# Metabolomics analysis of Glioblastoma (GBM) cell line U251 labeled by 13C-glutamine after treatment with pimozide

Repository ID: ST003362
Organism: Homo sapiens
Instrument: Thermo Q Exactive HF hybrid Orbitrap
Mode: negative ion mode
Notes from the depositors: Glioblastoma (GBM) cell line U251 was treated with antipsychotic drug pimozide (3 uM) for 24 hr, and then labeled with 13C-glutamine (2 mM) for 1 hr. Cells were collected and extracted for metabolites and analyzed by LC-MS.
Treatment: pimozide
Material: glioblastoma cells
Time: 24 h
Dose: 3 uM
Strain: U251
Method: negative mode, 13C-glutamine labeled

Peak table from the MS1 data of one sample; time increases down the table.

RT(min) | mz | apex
7.08 | 660.932 | 2.7e5
7.08 | 131.046 | 3.0e5
7.08 | 196.993 | 2.6e5
7.08 | 292.010 | 2.0e5
7.09 | 468.941 | 3.5e5
7.09 | 862.937 | 2.3e5
7.09 | 428.986 | 1.9e5
7.09 | 381.017 | 3.5e5
7.09 | 245.043 | 1.4e6
7.09 | 210.008 | 2.9e5
7.10 | 181.976 | 9.4e5
7.10 | 313.030 | 7.2e5
7.10 | 588.896 | 6.8e5
7.10 | 250.030 | 6.5e5
7.10 | 359.997 | 5.4e5
7.10 | 848.923 | 3.1e5
7.10 | 691.924 | 2.6e5
7.10 | 399.954 | 1.4e6
7.10 | 712.948 | 1.0e6
7.10 | 495.971 | 8.8e5
7.10 | 160.061 | 8.6e5
7.10 | 670.899 | 7.9e5
7.10 | 182.043 | 7.4e5
7.10 | 617.932 | 6.1e5
7.10 | 631.947 | 5.2e5
7.10 | 603.915 | 3.3e5
7.10 | 732.924 | 3.0e5
7.10 | 718.910 | 2.5e5
7.10 | 400.020 | 2.1e5
7.10 | 780.935 | 5.7e5
7.10 | 522.999 | 4.7e5
7.10 | 386.939 | 2.5e5
7.10 | 739.935 | 2.4e5
7.10 | 800.912 | 2.1e5
7.10 | 318.018 | 4.1e5
7.11 | 664.937 | 2.2e5
7.11 | 345.982 | 1.5e6
7.11 | 317.951 | 1.4e6
7.11 | 752.904 | 6.2e5
7.11 | 400.955 | 4.8e5
7.11 | 442.955 | 4.5e5
7.11 | 308.098 | 3.2e5
7.11 | 252.947 | 2.1e5
7.11 | 481.956 | 1.3e6
7.11 | 467.941 | 1.0e6
7.11 | 332.967 | 7.7e5
7.11 | 376.085 | 3.4e5
7.11 | 714.904 | 2.6e5
7.11 | 699.930 | 2.6e5
7.11 | 700.888 | 2.5e5
7.11 | 713.946 | 2.3e5
7.11 | 564.960 | 2.2e5
7.11 | 414.971 | 4.1e5
7.11 | 657.930 | 2.2e5
7.12 | 182.977 | 3.8e5
7.12 | 659.975 | 2.1e5
7.13 | 524.958 | 2.4e5
7.13 | 591.986 | 2.0e5
7.13 | 573.034 | 2.3e5
7.13 | 330.055 | 3.2e5
7.13 | 116.972 | 2.3e5
7.14 | 636.005 | 2.7e5
7.14 | 641.020 | 2.1e5
7.14 | 568.017 | 3.3e5
7.14 | 621.988 | 3.1e5
7.14 | 418.027 | 1.6e6
7.14 | 486.014 | 1.4e6
7.14 | 464.032 | 1.3e6
7.14 | 423.043 | 1.2e6
7.14 | 410.061 | 1.1e6
7.14 | 491.031 | 1.1e6
7.14 | 415.078 | 7.5e5
7.14 | 350.040 | 5.6e5
7.14 | 559.018 | 4.4e5
7.14 | 500.030 | 4.1e5
7.14 | 505.046 | 3.5e5
7.14 | 478.048 | 3.4e5
7.14 | 84.991 | 3.2e5
7.14 | 483.064 | 2.4e5
7.14 | 537.036 | 2.2e5
7.14 | 332.071 | 2.2e5
7.14 | 627.006 | 2.1e5
7.14 | 412.019 | 1.9e5
7.14 | 469.049 | 9.1e5
7.14 | 554.001 | 6.6e5
7.14 | 509.984 | 4.1e5
7.14 | 355.056 | 3.4e5
7.14 | 532.019 | 2.7e5
7.14 | 441.996 | 2.7e5
7.14 | 437.059 | 2.5e5
7.14 | 432.043 | 2.0e5
7.15 | 142.012 | 9.5e5
7.15 | 142.020 | 4.0e5
7.15 | 74.025 | 3.4e5
7.15 | 577.972 | 5.3e5
7.15 | 156.028 | 2.3e5
7.15 | 223.020 | 5.4e5
7.15 | 278.995 | 2.6e5
7.16 | 427.984 | 7.1e5
7.17 | 645.961 | 3.5e5
